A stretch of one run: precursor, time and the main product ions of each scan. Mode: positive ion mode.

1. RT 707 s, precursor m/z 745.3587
686.4437 36, 685.4394 66, 663.4476 41, 607.3921 62, 603.4613 38, 579.4494 128, 578.4465 421, 577.4445 999, 551.3265 93, 495.2607 73, 467.4126 49, 299.2222 36.

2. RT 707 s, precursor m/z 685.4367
685.4362 999.

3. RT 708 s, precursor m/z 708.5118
708.5139 30, 705.5526 27, 665.4617 89, 664.4576 442, 663.4539 864, 609.4033 123, 608.3950 451, 607.3913 999, 577.4415 24, 553.3412 57, 552.3336 339, 552.2567 20, 551.3294 882, 497.2741 32, 496.2698 230, 495.2660 647, 439.2057 124, 365.1312 29.

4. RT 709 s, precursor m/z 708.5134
708.5042 21, 705.5516 32, 665.4587 104, 664.4576 449, 663.4541 933, 663.3530 27, 610.4020 28, 609.4008 75, 608.3974 405, 607.3915 983, 577.4441 44, 553.3367 70, 552.3329 410, 551.3284 999, 497.2735 44, 496.2724 234, 495.2663 674, 495.1951 34, 439.2070 132, 365.1400 46.

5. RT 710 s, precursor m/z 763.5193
629.4645 33, 624.5040 151, 623.5064 252, 577.4372 42, 102.0724 69, 101.0719 999, 59.0642 31.

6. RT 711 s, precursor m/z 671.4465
669.9248 54, 669.4194 75, 669.3239 29, 668.4594 101, 668.4197 28, 668.1232 147, 667.7829 135, 606.4653 28, 605.4653 86, 604.4639 460, 603.4592 999, 515.4008 42, 494.4266 46, 493.4211 67, 431.3166 42, 409.3274 33, 383.3174 53, 365.1064 31, 321.2045 62, 299.2234 75, 293.2126 31, 264.2671 39.

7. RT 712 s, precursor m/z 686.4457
686.4483 999, 683.4413 39, 671.1199 32, 629.4773 72, 604.4588 28, 603.4588 37, 539.3540 28, 510.3308 27, 481.3166 49, 475.2861 34, 423.2591 29, 417.2451 26, 321.2415 30, 87.0444 28, 80.9504 38.

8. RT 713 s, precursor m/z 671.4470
669.4097 85, 668.7934 59, 668.4563 46, 668.4075 40, 668.1171 133, 667.7885 144, 605.4659 104, 604.4650 452, 603.4608 999, 493.4191 55, 383.3207 60, 365.1068 45, 321.2006 38, 299.2226 98, 293.2102 70, 293.1791 38, 264.2672 43.

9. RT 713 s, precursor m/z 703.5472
703.5452 999, 701.5312 907, 701.4075 65, 699.9838 36, 615.5022 62, 614.4714 45, 613.4935 52, 607.4000 53, 564.4623 51, 447.2968 38, 445.2922 42, 409.3374 68, 383.3133 34, 365.1345 161, 321.2439 50, 320.2291 30, 319.2270 99, 293.2071 43, 291.1897 45.

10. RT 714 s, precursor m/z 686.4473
686.4483 999, 684.4402 27, 683.4437 45, 671.1259 30, 670.7781 45, 630.4865 38, 629.4733 94, 591.3767 26, 563.4729 29, 510.3308 43, 476.2953 28, 475.2907 31, 467.2897 29, 452.2865 30, 438.7872 27, 423.2560 39, 417.2441 40, 335.2577 29, 321.2381 30, 175.1337 38, 115.0775 35, 58.8963 31.

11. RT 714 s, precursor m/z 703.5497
703.5483 999, 701.5333 990, 616.5018 59, 615.5060 49, 613.4781 74, 447.3058 49, 445.2912 55, 419.2861 44, 409.3271 61, 383.3197 96, 366.1415 35, 365.1350 169, 321.2407 67, 320.2265 38, 319.2207 70, 293.2097 94, 291.1935 37.

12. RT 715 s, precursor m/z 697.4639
631.4609 95, 630.4748 356, 629.4790 999, 613.4850 112, 591.5013 79, 575.4954 71, 409.3311 64, 383.3192 97, 327.2571 76, 319.2272 86, 115.9651 65.

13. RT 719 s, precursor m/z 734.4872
734.4860 999, 731.5754 27, 730.5679 12, 565.4726 16, 564.4728 44, 563.4686 105, 421.2271 11, 310.2827 44, 309.2811 122.

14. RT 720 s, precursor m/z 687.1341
687.1345 999, 685.4357 302, 671.1148 26, 621.4214 39, 617.5015 36, 616.5018 179, 615.4961 111, 583.3922 26, 563.4626 49, 563.3840 34, 525.8566 24, 505.3241 35, 467.8188 34, 447.2902 35, 438.2941 40, 409.2649 27, 394.2430 24, 389.2534 25, 322.2025 29, 309.2812 32, 175.1330 23.

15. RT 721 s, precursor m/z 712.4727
712.4734 999, 687.1380 15, 642.5129 36, 641.5125 51, 552.3365 11, 310.2814 49, 309.2799 156, 135.1159 9.

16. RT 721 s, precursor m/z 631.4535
629.4810 127, 565.4730 89, 564.4686 428, 563.4650 999, 315.1246 92, 313.2785 50, 90.9795 54.

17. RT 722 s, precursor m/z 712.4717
712.4741 999, 687.8037 26, 687.1387 20, 655.4918 22, 643.5131 26, 642.5158 189, 641.5131 338, 589.4786 30, 310.2805 21, 309.2779 145.

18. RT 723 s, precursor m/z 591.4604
591.4582 999, 589.4824 535, 589.3853 79, 481.4212 55, 453.3924 84, 397.3331 114, 335.2184 54, 327.2516 47, 313.2451 60, 299.2263 52.

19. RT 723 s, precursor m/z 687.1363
687.1372 999, 685.4327 144, 617.4850 29, 616.5022 38, 615.4899 32, 583.4017 21, 554.8844 22, 525.3615 18, 505.3430 20, 496.3273 31, 467.8137 31, 467.3111 21, 447.2805 21, 438.2827 24, 409.2690 32, 389.2512 19, 380.2509 30, 379.7446 18, 351.2345 21, 310.2842 34, 309.2785 168, 175.1325 19.

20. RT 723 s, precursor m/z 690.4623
690.4601 999, 688.4741 18, 688.1416 72, 687.8047 178, 687.7288 16, 687.4672 425, 687.1347 502, 686.8026 247, 686.7413 15, 310.2858 21, 309.2793 142.

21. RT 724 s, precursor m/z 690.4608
690.4590 999, 688.4821 21, 688.1352 60, 687.8076 205, 687.4707 455, 687.1353 486, 686.7975 188, 365.1087 18, 310.2837 26, 309.2788 140.

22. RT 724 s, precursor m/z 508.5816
508.5824 999, 492.5522 25.

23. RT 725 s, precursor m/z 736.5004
736.4990 999, 734.9885 170, 734.4832 161, 615.4937 49, 421.2295 41, 310.2780 54, 309.2808 194, 265.2539 42.

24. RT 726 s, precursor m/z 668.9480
668.9469 999, 667.4080 179, 667.1042 40, 666.7692 37, 310.2815 33, 309.2813 111.

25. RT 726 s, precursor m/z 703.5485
703.5486 999, 701.9835 89, 701.5302 192, 699.9736 31, 668.4513 46, 588.4671 28, 587.4615 58, 539.3461 45, 533.3316 44, 510.3284 28, 475.3419 102, 447.3098 31, 423.2695 35, 365.1354 103, 323.2552 32, 322.2460 41, 321.2412 140, 293.2126 66.

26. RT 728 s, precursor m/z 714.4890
714.4847 999, 712.9826 190, 712.4765 124, 712.4391 107, 711.5671 63, 711.4271 119, 649.4953 62, 644.5065 87, 643.5157 125, 642.5192 47, 310.2801 48, 309.2808 311.

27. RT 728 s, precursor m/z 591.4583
591.4590 999, 589.5291 110, 588.5242 56, 503.4063 89, 482.4253 78, 481.4297 128, 365.1089 58, 327.2531 80, 299.2199 61.

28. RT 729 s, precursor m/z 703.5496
703.5483 999, 701.5228 46, 701.4772 18, 700.4599 19, 642.5193 17, 641.4868 24, 615.4995 30, 591.3641 20, 588.4693 29, 587.4709 27, 533.3426 20, 510.3234 18, 448.3146 28, 447.3071 84, 423.2690 16, 383.3176 38, 365.1351 58, 365.1051 21, 322.2432 30, 321.2422 106, 294.2113 24, 293.2081 69.

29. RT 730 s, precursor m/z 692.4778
692.4777 999, 690.9571 43, 690.5488 22, 690.4601 103, 689.5278 28, 310.2823 36, 309.2822 152.

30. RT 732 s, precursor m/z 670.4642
670.4625 999, 668.9516 39, 668.4572 34, 668.4048 49, 667.7769 21, 667.5456 21, 667.4492 29, 667.4016 66, 667.1076 40, 615.4998 18, 365.1077 33, 310.2839 54, 309.2816 193.

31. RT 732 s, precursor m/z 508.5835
508.5841 999, 506.5703 27, 505.3302 52.

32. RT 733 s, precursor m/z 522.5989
522.5978 999, 520.5817 101.

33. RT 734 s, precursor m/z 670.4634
670.4606 999, 668.9479 99, 668.5538 51, 668.3887 61, 667.5512 104, 667.4528 61, 667.3952 178, 667.1060 53, 603.4948 91, 365.1054 35, 309.2791 188.

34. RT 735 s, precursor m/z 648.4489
648.4492 999, 646.4247 30, 578.4814 68, 577.4794 235, 339.1120 31, 338.1107 189, 337.1045 920, 309.2806 118.

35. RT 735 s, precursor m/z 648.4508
648.4514 940, 646.4291 40, 579.4904 25, 578.4838 94, 577.4822 193, 339.1210 24, 338.1115 112, 337.1048 999, 309.2791 94.

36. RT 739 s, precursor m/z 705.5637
705.5654 999, 703.5496 866, 617.5164 29, 616.4999 29, 615.4955 49, 467.3065 56, 449.3262 51, 448.3119 20, 447.3077 57, 438.2980 28, 421.2925 21, 419.2816 21, 411.3539 21, 405.2965 24, 383.3137 55, 366.1386 43, 365.1351 189, 323.2524 34, 321.2423 141, 293.2115 60, 239.2407 19, 117.0926 19.

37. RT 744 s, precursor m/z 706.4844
706.4826 999, 704.5535 100, 703.5459 214, 679.4592 28, 617.5156 48, 525.3581 34, 505.3262 37, 449.3229 46, 449.2970 37, 409.7665 33, 409.2607 37, 384.3130 44, 383.3139 100, 380.2459 39, 365.1362 262, 293.2065 63.

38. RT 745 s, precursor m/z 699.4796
699.4698 39, 633.4960 62, 632.4993 382, 631.4922 999, 631.4005 39, 629.5163 43, 515.4052 39, 438.2966 33, 409.2729 30, 349.2362 45, 327.2549 71, 293.2105 34, 90.9798 31.

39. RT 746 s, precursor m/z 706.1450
706.1469 999, 704.5490 261, 703.5474 417, 618.5240 50, 554.3704 50, 551.3196 43, 496.8376 49, 496.3365 56, 467.3080 70, 448.3094 61, 447.2945 55, 411.3510 62, 409.2690 81, 365.1357 423, 293.2083 90.

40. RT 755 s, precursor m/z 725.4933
725.4967 298, 705.4879 46, 686.4366 46, 685.4481 80, 659.5182 102, 658.5119 457, 657.5095 999, 592.5037 42, 591.4912 134, 547.4818 61, 438.2846 55, 411.3444 51, 407.3182 56, 135.0044 43.

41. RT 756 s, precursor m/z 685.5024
683.5231 221, 683.4412 45, 683.4038 44, 619.5214 97, 618.5134 367, 617.5138 999, 617.4324 58, 90.9774 35.

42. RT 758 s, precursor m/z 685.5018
683.5248 126, 683.4462 32, 682.5664 27, 620.5251 28, 619.5164 93, 618.5150 416, 617.5131 999, 617.3698 26, 301.2164 30, 90.9800 32.

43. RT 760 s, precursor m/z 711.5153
709.5413 104, 664.4882 25, 645.5255 80, 644.5297 391, 643.5259 999, 366.1329 51, 365.1368 28, 327.2251 30, 90.9784 40.

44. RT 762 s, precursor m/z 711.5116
709.5392 289, 645.5325 82, 644.5308 333, 644.4595 36, 643.5267 999, 621.4824 39, 607.3859 43, 367.1451 41, 366.1421 73, 365.1362 64, 90.9781 59.

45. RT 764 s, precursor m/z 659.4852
657.5076 149, 593.5016 102, 592.5010 389, 591.4935 999, 90.9787 52.

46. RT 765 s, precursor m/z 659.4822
657.5087 158, 593.5057 103, 592.4980 446, 592.4320 52, 591.4948 999, 315.1264 71, 90.9783 42.

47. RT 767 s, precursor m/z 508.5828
508.5820 999, 505.3376 32.

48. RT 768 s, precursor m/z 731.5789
731.5760 999, 729.5651 192, 729.4666 36, 728.4740 44, 615.5004 43, 449.3434 39, 321.2414 177.

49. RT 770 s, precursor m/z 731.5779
731.5802 999, 729.5577 85, 728.4841 55, 615.5024 35, 475.3385 51, 447.2991 36, 421.2368 33, 321.2405 65, 293.2084 35.

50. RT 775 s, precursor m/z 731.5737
731.5800 999, 729.5632 94, 728.4648 31, 727.9734 29, 643.5209 27, 615.4982 38, 447.3076 53, 411.3568 45, 322.2452 39, 321.2437 127, 293.2143 24.

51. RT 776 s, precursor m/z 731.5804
731.5801 999, 729.5587 118, 727.9699 44, 687.4357 24, 644.5251 33, 643.5283 31, 615.4929 63, 475.3379 28, 447.3133 32, 411.3441 50, 323.2595 27, 321.2397 153.

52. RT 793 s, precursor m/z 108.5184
106.0171 762, 99.9494 898, 97.0114 999, 90.9505 529, 87.0056 323.

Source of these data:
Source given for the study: food metagenome
MS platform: maXis
Run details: extract: ethanol-water; material: food; method: C18 reverse phase, positive ESI, maXis Impact HD
Title: GFOP - Food - Plate1-26;28
Keywords: Food, Global FoodOmics, GFOP, Beverage
